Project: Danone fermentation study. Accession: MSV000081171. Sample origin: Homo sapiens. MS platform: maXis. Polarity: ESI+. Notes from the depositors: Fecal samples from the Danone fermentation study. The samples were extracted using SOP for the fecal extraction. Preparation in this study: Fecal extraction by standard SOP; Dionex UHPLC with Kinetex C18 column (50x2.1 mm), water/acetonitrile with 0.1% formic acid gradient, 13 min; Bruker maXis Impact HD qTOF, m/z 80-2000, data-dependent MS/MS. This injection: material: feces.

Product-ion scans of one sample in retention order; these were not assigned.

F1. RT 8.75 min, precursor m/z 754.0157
# tall [50-100%]
87.0428 337.1058 754.0159
# medium [10-50%]
203.1257 338.1112 733.4884 734.0136 734.4983 751.5422 752.0443
# short [0-10%]
81.0288 117.0910 145.0879 157.1260 186.1241 200.1203 229.1434 261.1748 387.2440 531.3260 750.5470 751.4567

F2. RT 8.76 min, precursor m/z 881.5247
# tall [50-100%]
881.5236
# medium [10-50%]
309.1659
# short [0-10%]
195.1473 310.1732 397.1845 398.1839 507.2929 508.2895 554.5526 595.3468 596.3123 596.3441 683.3594 793.4735 794.4841 877.6199 878.5951 878.6596 878.9594 879.2751 879.5549 879.6063

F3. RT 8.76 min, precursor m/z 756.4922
# tall [50-100%]
756.4947
# medium [10-50%]
87.0432 337.1053 754.0165 754.5190
# short [0-10%]
81.0299 117.0891 145.0836 157.1213 175.1325 203.1243 229.1430 258.1663 338.1083 365.1347 442.3024 475.2837 733.5026 733.9847 734.4952 753.5657 754.8425

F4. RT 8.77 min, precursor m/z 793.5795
# tall [50-100%]
117.0905 175.1321 233.1743
# medium [10-50%]
87.0431 99.0795 101.0977 108.0848 115.0743 137.1057 157.1214 204.1575 262.1936 291.2192 291.7248 320.2408 337.1057 349.2519 365.1367 425.3112 747.4918 789.6000 791.5457

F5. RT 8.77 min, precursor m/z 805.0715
# tall [50-100%]
117.0907 175.1327 186.1236
# medium [10-50%]
81.0304 99.0791 101.0950 115.0756 157.1211 215.1483 233.1749 244.1683 273.1879 291.2178 302.2108 331.2261 389.2527 447.2890 505.3348 563.3788 621.4158 679.4584 737.5047

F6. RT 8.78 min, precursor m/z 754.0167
# tall [50-100%]
87.0447 337.1055 754.0112
# medium [10-50%]
117.0923 200.1245 338.1113 365.1373 733.4929 733.9800 750.5487 751.5383 752.0347
# short [0-10%]
81.0290 99.0791 175.1329 203.1299 258.1628 345.2325 574.3781 704.4697 734.4958 751.6356

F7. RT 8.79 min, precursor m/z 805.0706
# tall [50-100%]
117.0903 175.1327 215.1450 244.1668
# medium [10-50%]
81.0321 99.0797 101.0949 115.0751 157.1230 186.1244 233.1738 273.1870 291.2211 302.2079 331.2267 360.2541 389.2542 447.2938 505.3366 563.3745 621.4200 679.4606

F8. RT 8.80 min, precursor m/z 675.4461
# tall [50-100%]
365.1353 675.4488
# medium [10-50%]
337.1073 366.1425 672.9711 673.4753
# short [0-10%]
99.0791 139.1111 151.1133 157.1222 177.1183 206.1415 338.1079 357.2792 359.3000 365.0923 537.4884 652.9503 654.4612 672.5112 672.5444 673.0795

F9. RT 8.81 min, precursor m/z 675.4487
# tall [50-100%]
337.1053 365.1371 675.4534
# medium [10-50%]
366.1418 672.9780 673.4705
# short [0-10%]
87.0430 99.0806 101.0700 117.0913 157.1300 206.1373 235.1627 295.1846 338.1099 339.3032 392.2002 612.9120 632.4203 653.4522 672.4539 672.5095

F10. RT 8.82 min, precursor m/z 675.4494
# tall [50-100%]
365.1375 675.4464
# medium [10-50%]
337.1041 672.9719 673.4819
# short [0-10%]
87.0429 99.0819 117.0933 133.0911 157.1237 206.1452 233.1750 235.1585 242.2817 322.2193 338.1097 357.2834 366.1363 537.4955 652.4389 652.9628 672.5038

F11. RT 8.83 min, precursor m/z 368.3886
# tall [50-100%]
366.1416 368.3880
# short [0-10%]
83.0099 93.0660 101.0399 111.1169 115.9614 127.0731 151.1500 172.1566 184.2047 223.1522 228.0721 241.0714 284.2938 285.0099 351.0091 355.0850 365.1398 366.0933 366.2277 366.3682

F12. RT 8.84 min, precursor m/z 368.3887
# tall [50-100%]
366.1381 368.3898
# short [0-10%]
81.0704 111.1163 133.9843 138.1013 173.1668 184.1222 209.1394 224.0924 229.1576 239.9915 314.3022 320.8705 332.2375 337.9173 365.1379 366.3894

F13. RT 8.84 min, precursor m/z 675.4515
# tall [50-100%]
365.1351 675.4493
# medium [10-50%]
337.1048 672.9713 673.4669
# short [0-10%]
87.0438 99.0773 117.0910 205.1996 217.1453 264.1861 265.1916 338.1017 366.1433 414.3529 431.8782 538.8400 594.3893 631.3937 632.4166 652.9510 672.5159

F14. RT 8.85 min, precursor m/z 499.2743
# tall [50-100%]
496.5726
# medium [10-50%]
84.0771 101.0658 115.0740 143.0829 353.0466 441.3012 495.5740 496.3394 497.3750 497.5716
# short [0-10%]
134.1015 135.0778 160.9101 173.0135 192.0865 203.1034 273.3223 390.2818 415.0526 439.2014 497.5365

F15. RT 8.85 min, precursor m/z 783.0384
# tall [50-100%]
779.5217 783.0417
# medium [10-50%]
87.0434 108.0881 117.0925 145.0871 227.1666 283.1818 337.1109 338.0985 365.1317 445.2382 464.2824 649.4223 762.5331 763.0256 779.5858 780.5598 780.6381 780.9752 781.0543 781.4681

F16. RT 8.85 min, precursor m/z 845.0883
# tall [50-100%]
845.0911
# medium [10-50%]
117.0898 175.1296 365.1382 841.5809 841.6386 842.0974 842.6184 843.5583
# short [0-10%]
115.0754 161.1430 233.1741 244.1658 366.1412 445.3209 808.0018 840.8943 841.2348 841.8987 842.2399 843.0317 843.1016

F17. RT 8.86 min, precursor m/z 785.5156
# tall [50-100%]
785.5146
# medium [10-50%]
87.0432 783.0413 783.5385
# short [0-10%]
101.0980 157.1230 203.1274 229.1423 233.1760 258.1668 261.1666 342.2361 345.2345 365.1404 445.2216 762.5225 763.0129 763.5123 766.5054 781.5912 782.5684 783.3815

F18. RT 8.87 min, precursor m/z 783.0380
# tall [50-100%]
87.0435 783.0400
# medium [10-50%]
88.0453 184.0720 203.1296 337.1043 365.1408 415.2421 733.5091 762.5131 763.0134 779.5191 780.4675 780.5523 780.6239 781.0547 781.5298
# short [0-10%]
157.1187 302.2121 366.1353 763.5234 779.3890

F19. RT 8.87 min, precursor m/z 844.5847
# tall [50-100%]
844.5824
# medium [10-50%]
842.1064 842.6065
# short [0-10%]
87.0464 99.0812 117.0905 175.1348 215.1407 271.1535 291.2170 302.2033 331.2230 365.1375 621.4159 795.5730 808.0028 840.9197 841.2349 841.5737 841.6323 841.8763 842.2397

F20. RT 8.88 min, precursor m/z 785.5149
# tall [50-100%]
785.5142
# medium [10-50%]
87.0436 783.0367 783.5382
# short [0-10%]
184.0736 195.1419 200.1210 203.1324 229.1460 244.1690 258.1613 261.1696 287.1907 337.1010 345.2268 365.1392 445.2305 733.5021 762.5070 763.0145 763.5240 781.5865

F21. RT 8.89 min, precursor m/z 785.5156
# tall [50-100%]
785.5152
# medium [10-50%]
87.0436 783.0377 783.5393
# short [0-10%]
81.0299 88.0486 101.0950 175.1335 200.1197 203.1263 229.1442 258.1655 261.1687 359.2022 417.2523 445.2296 733.9863 762.5118 763.0178 763.5168 781.5606 782.5662

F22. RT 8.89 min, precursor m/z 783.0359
# tall [50-100%]
87.0438 783.0372
# medium [10-50%]
200.1243 733.4927 763.0131 779.5238 780.5536 781.0662
# short [0-10%]
81.0314 175.1261 229.1470 235.1646 258.1596 337.1079 417.2490 473.2697 591.3785 733.9910 739.5109 762.5255 763.4448 763.5202

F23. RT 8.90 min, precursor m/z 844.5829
# tall [50-100%]
844.5828
# medium [10-50%]
842.1077 842.6016
# short [0-10%]
117.0900 118.0927 157.1261 175.1338 215.1461 233.1772 244.1661 291.2169 365.1343 447.2949 505.3406 679.4709 795.5450 840.6251 840.8879 841.2251 841.5770 841.6391 842.2479

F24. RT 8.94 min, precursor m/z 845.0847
# tall [50-100%]
845.0844
# medium [10-50%]
842.1019 842.6124 843.1115
# short [0-10%]
117.0916 175.1326 186.1251 215.1481 233.1771 273.1847 302.2050 313.2022 389.2503 505.3405 621.4213 679.4603 737.5099 833.5941 841.5814 841.8821 842.5106 843.5749

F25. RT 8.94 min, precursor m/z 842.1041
# tall [50-100%]
842.1054
# medium [10-50%]
115.0766 117.0910 175.1334 186.1247 233.1763 505.3328 563.3893 679.4633 737.4984 839.6277
# short [0-10%]
244.1680 302.2045 389.2550 445.2791 447.2915 448.3026 506.3375 621.4161 680.4685 833.5926 840.2632

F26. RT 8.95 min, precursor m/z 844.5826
# tall [50-100%]
844.5836
# medium [10-50%]
842.1044 842.6076
# short [0-10%]
101.0968 117.0912 175.1327 186.1251 244.1654 302.2121 360.2418 389.2530 447.2972 563.3693 621.4220 679.4564 737.5045 795.5474 834.0958 841.1115 841.2337 841.5896 842.2388

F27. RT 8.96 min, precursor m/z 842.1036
# tall [50-100%]
842.1083
# medium [10-50%]
117.0907 175.1320 186.1249 233.1737 389.2526 447.2948 563.3778 621.4263 679.4647 839.6345 840.1201
# short [0-10%]
87.0424 99.0802 115.0750 157.1026 302.2071 360.2476 390.2605 505.3481 833.5891 839.5743

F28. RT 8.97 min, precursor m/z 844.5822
# tall [50-100%]
844.5826
# medium [10-50%]
842.1047 842.6092
# short [0-10%]
117.0895 175.1336 186.1226 233.1753 244.1668 291.2160 331.2234 389.2560 447.2965 505.3355 563.3684 621.4184 679.4598 737.5047 834.1010 841.0974 841.2310 841.5934 841.9125

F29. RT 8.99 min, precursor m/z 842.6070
# tall [50-100%]
842.6077
# medium [10-50%]
117.0905 175.1333 389.2580 447.2938 505.3347 563.3722 621.4180 679.4702 795.5483 833.5901 841.0941
# short [0-10%]
99.0806 157.1237 291.2170 503.3141 506.3405 737.5012 796.5371 834.1030 840.6380 840.8916

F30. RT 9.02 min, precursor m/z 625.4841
# tall [50-100%]
625.4829
# medium [10-50%]
175.1300 294.2520 381.2823 622.0325 623.3851 623.4583
# short [0-10%]
167.1489 190.9036 205.8530 285.1749 325.2063 337.1173 401.9193 405.3684 454.7606 535.8571 609.4849 622.5345 622.6695 622.9128 623.7511

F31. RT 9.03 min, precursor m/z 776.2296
# tall [50-100%]
355.0709 371.1046 372.1049
# medium [10-50%]
87.0412 117.0887 223.0632 225.0438 281.0548 282.0512 285.0075 297.0884 299.0612 300.0680 356.0680 358.0722 359.0244 360.0325 429.0881 445.1144 446.1274 773.5043 773.5714

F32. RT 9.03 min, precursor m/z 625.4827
# tall [50-100%]
625.4799
# medium [10-50%]
622.0279 622.6614 623.4619
# short [0-10%]
106.0478 115.0782 175.1414 209.0426 247.1319 289.9404 306.2709 310.3108 315.1979 347.2508 349.1963 544.3990 582.8644 610.6788 622.4169 622.4965 622.9307 623.0306

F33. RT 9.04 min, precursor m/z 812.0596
# tall [50-100%]
812.0645
# medium [10-50%]
81.0303 87.0429 117.0894 175.1333 337.1040 417.2451 554.3759 791.5291 792.0302 792.5281 809.5797 810.0875
# short [0-10%]
99.0767 157.1225 203.1274 233.1773 467.3059 476.2869 496.3187 647.4009 793.0173

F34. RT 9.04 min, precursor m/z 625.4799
# tall [50-100%]
625.4799
# medium [10-50%]
622.0318 622.9250
# short [0-10%]
81.0725 109.1020 111.1131 248.1302 273.2178 275.1592 285.2397 330.2515 355.0733 487.3391 551.4880 605.5176 622.4280 622.4586 622.5275 623.0735 623.3849 623.4709 623.5283

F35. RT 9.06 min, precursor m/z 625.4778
# tall [50-100%]
625.4772
# medium [10-50%]
622.0186 623.4808
# short [0-10%]
117.0893 125.0868 135.1158 190.9015 247.1293 275.1658 309.1597 316.2274 319.2240 340.1080 464.3734 465.3880 587.5057 605.5092 611.5016 622.6586 622.9435 623.1733 623.2982

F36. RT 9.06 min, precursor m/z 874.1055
# tall [50-100%]
874.1079
# medium [10-50%]
117.0915 593.2753 871.1293 871.6335 872.1306 872.5751
# short [0-10%]
81.0301 157.1242 175.1336 215.1443 233.1767 244.1644 273.1839 389.2494 594.2822 679.4634 822.8922 853.5810 862.6147 870.6078 871.5723

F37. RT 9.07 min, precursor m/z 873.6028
# tall [50-100%]
873.6024
# medium [10-50%]
117.0897 871.1297 871.6279
# short [0-10%]
81.0316 157.1207 175.1319 233.1786 291.2148 302.2135 487.3278 533.2621 593.2715 594.2768 679.4556 699.4711 822.5742 870.1298 870.5934 870.6378 871.5048 871.7041

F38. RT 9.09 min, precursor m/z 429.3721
# tall [50-100%]
427.3009 429.3761
# medium [10-50%]
165.0920 191.1118 205.1189
# short [0-10%]
81.0690 83.0842 109.1059 118.1489 149.0936 151.0824 162.1043 163.1128 175.1124 177.0881 218.1379 233.1531 284.8319 385.1049 411.3535 411.3890 427.2291

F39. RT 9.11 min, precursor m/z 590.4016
# tall [50-100%]
587.5507
# medium [10-50%]
588.5544 590.3982
# short [0-10%]
99.0804 117.0910 233.1791 310.3094 327.3386 588.3990

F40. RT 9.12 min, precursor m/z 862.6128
# tall [50-100%]
117.0907 175.1319
# medium [10-50%]
99.0811 108.0857 115.0766 186.1269 215.1443 233.1782 244.1666 273.1846 291.2176 302.2109 331.2239 331.7314 389.2516 447.2998 505.3399 621.4137 679.4482 737.5035 795.5404 859.6315

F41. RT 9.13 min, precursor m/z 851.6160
# tall [50-100%]
117.0913 175.1334
# medium [10-50%]
87.0453 99.0801 101.0955 115.0744 135.0941 176.1344 195.1490 204.1564 233.1715 262.1960 279.2348 291.2156 291.7294 307.2570 349.2618 407.3019 808.0073 847.6610 849.3575 851.6062

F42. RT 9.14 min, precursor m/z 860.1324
# tall [50-100%]
117.0907
# medium [10-50%]
99.0781 175.1341 186.1241 215.1459 233.1756 244.1669 270.7049 273.1845 302.2090 389.2610 447.2960 505.3285 563.3724 621.4301 679.4595 737.5084 795.5433 856.6583 857.5730 858.0705 858.5875

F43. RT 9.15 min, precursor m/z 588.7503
# tall [50-100%]
117.0914 186.1267 247.8269
# medium [10-50%]
175.1367 233.1774 244.1661 267.1778 273.1893 302.2000 331.2129 364.2487 389.2480 409.2532 429.2753 447.2963 563.3804 585.4368 586.4091 586.4807

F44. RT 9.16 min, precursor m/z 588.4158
# tall [50-100%]
81.0313 117.0967 186.1222 247.8338 337.1089 487.3303 585.3953 585.4829
# medium [10-50%]
99.0801 115.0742 157.1008 157.1228 175.1338 193.7811 228.8135 267.1748 310.3172 371.2525 389.2524 447.2741 467.8351 580.0951

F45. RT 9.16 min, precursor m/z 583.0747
# tall [50-100%]
81.0295 215.1485 244.1659 247.8306 273.1901 302.2036 351.2250 447.2924 580.3902 581.2794
# medium [10-50%]
108.0851 117.0900 147.1202 157.0989 166.1332 186.1241 248.1626 273.1600 331.2126 409.2747 545.3788 581.4925

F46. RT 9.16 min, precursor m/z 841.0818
# tall [50-100%]
87.0442 841.0782
# medium [10-50%]
81.0678 117.0917 175.1341 707.4616 820.5596 821.0518 821.5325 837.0566 837.4970 837.5633 837.6207 838.5894 839.0870 839.2540
# short [0-10%]
100.0852 203.1320 233.1797 365.1379 402.9455 825.5323

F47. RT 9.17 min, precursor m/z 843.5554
# tall [50-100%]
841.5794 843.5588
# medium [10-50%]
87.0439 841.0806 841.9186
# short [0-10%]
115.0745 200.1185 203.1265 229.1438 258.1652 287.1894 337.0981 793.0380 820.5517 821.0557 821.5573 839.7178 839.9239 840.5972 840.9092 840.9960 841.2349

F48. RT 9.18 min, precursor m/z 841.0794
# tall [50-100%]
87.0432 841.0823
# medium [10-50%]
101.0927 117.0920 145.0859 175.1320 203.1298 371.2551 820.5519 821.0599 821.5590 837.5439 837.5840 838.5961 839.0815 839.1281
# short [0-10%]
146.0875 261.1781 269.1537 365.1409 387.2387 507.4164

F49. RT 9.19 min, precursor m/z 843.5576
# tall [50-100%]
843.5562
# medium [10-50%]
87.0437 841.0781 841.5822
# short [0-10%]
81.0311 175.1334 200.1229 203.1287 229.1413 337.1052 417.2451 591.3734 820.5521 821.0497 821.5513 834.1143 839.5884 839.9194 840.7005 840.9198 841.2317 841.9056

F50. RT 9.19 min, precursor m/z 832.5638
# tall [50-100%]
87.0430
# medium [10-50%]
81.0321 117.0924 145.0845 175.1366 200.1221 203.1286 215.1409 229.1415 233.1783 258.1666 261.1721 287.1843 337.0921 663.4888 829.6133
# short [0-10%]
201.1268 215.1610 273.1827 302.2128 563.9023 829.5616

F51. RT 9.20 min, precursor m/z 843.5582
# tall [50-100%]
841.5828 843.5588
# medium [10-50%]
87.0434 841.0789
# short [0-10%]
81.0297 88.0462 115.0756 175.1315 200.1226 203.1294 287.1835 417.2513 820.5533 821.0613 821.5589 839.5966 840.1002 840.2605 840.6037 840.9135 841.2311 841.9243

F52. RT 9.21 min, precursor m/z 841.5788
# tall [50-100%]
841.5809
# medium [10-50%]
87.0436 820.5463 821.0521 838.6094
# short [0-10%]
117.0893 175.1316 203.1254 227.2061 233.1809 337.1064 417.2513 583.8868 612.4001 792.5130 821.5548 823.5372 837.5662 839.0912 839.2610 839.6071 839.9327

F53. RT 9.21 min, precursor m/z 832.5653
# tall [50-100%]
87.0431
# medium [10-50%]
81.0296 101.0975 115.0724 175.1342 200.1255 203.1262 229.1446 258.1585 261.1688 287.1856 316.2029 829.6146
# short [0-10%]
145.0833 204.1329 233.1763 287.6914 288.1885 417.2447 663.5073 828.5824 830.6478

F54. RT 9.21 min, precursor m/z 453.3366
# tall [50-100%]
187.0398 453.3328
# medium [10-50%]
183.0407
# short [0-10%]
80.9504 99.0785 152.1386 155.0102 173.0821 215.1298 255.9890 256.1729 283.1809 283.8168 284.8106 307.3062 311.1941 393.1537 404.2704 410.4862 437.3676 450.4190 451.2076

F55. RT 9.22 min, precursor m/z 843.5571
# tall [50-100%]
843.5563
# medium [10-50%]
87.0434 841.0801 841.5814
# short [0-10%]
81.0299 115.0719 145.0880 203.1282 229.1449 233.1765 791.5432 792.0296 820.5547 821.0680 821.5662 839.6061 839.9227 840.6042 840.8380 840.8959 841.2412 841.9124

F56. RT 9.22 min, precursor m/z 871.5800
# tall [50-100%]
593.2755 871.5808
# medium [10-50%]
87.0431 99.0801 117.0917 175.1315 389.2502 447.2967 505.3349 533.2561 534.2600 563.3795 592.2672 594.2852 621.4172 679.4614 737.5048 795.5474 853.5875
# short [0-10%]
244.1687 302.2090 868.6535

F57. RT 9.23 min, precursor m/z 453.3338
# tall [50-100%]
187.0368 453.3348
# medium [10-50%]
183.0433 451.4418
# short [0-10%]
109.1018 153.1645 186.2210 188.0390 305.2411 350.2836 407.3096 438.3734 450.2441 450.3896 451.0936 451.4980

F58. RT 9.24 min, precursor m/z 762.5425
# tall [50-100%]
762.5442
# medium [10-50%]
87.0427 99.0811 101.0702 101.0994 115.0763 117.0901 157.1288 175.1295 203.1292 233.1754 438.2831 445.2211 447.2910 466.3036 467.3033 505.3292 563.3901 759.5225 760.0300 760.5255 760.8754

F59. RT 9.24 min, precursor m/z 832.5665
# tall [50-100%]
87.0439
# medium [10-50%]
81.0303 99.0817 101.0950 115.0713 117.0888 145.0835 175.1355 200.1222 203.1310 229.1493 258.1588 284.7050 287.1409 287.1813 316.2043 829.6171
# short [0-10%]
233.1753 273.7011 829.5411 830.5215 830.6553

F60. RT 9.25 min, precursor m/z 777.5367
# tall [50-100%]
777.5334
# medium [10-50%]
87.0429 775.0582 775.5626
# short [0-10%]
81.0304 157.1240 158.0489 186.1228 200.0959 200.1229 233.1759 235.1564 264.1803 267.1783 337.2274 379.2354 457.3072 756.4810 756.9935 757.4952 774.0735 774.6470

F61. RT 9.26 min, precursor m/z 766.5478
# tall [50-100%]
764.1910 764.5269 764.8622
# medium [10-50%]
117.0905 157.1235 762.5064 762.8747 763.0114 763.2106 763.5149 763.8426
# short [0-10%]
87.0440 99.0789 101.0697 115.0750 206.1394 235.1599 337.1071 467.8147 737.5091 763.5638 764.0146

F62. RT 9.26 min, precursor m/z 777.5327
# tall [50-100%]
777.5343
# medium [10-50%]
87.0448 99.0812 117.0883 157.1198 775.0587 775.5557
# short [0-10%]
81.0308 101.0951 122.1354 175.1358 184.0746 215.1534 283.2657 337.0897 355.0721 380.2584 409.7626 418.2975 532.3856 563.3747 774.5248

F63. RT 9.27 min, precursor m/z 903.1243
# tall [50-100%]
903.1281
# medium [10-50%]
900.1497 900.6531 901.1447 901.6063
# short [0-10%]
81.0315 117.0891 175.1337 360.2601 487.3255 587.5518 621.4175 732.6622 733.6556 734.5325 899.5278 899.6390 899.6808 900.2457 900.2891 900.5603 901.0821
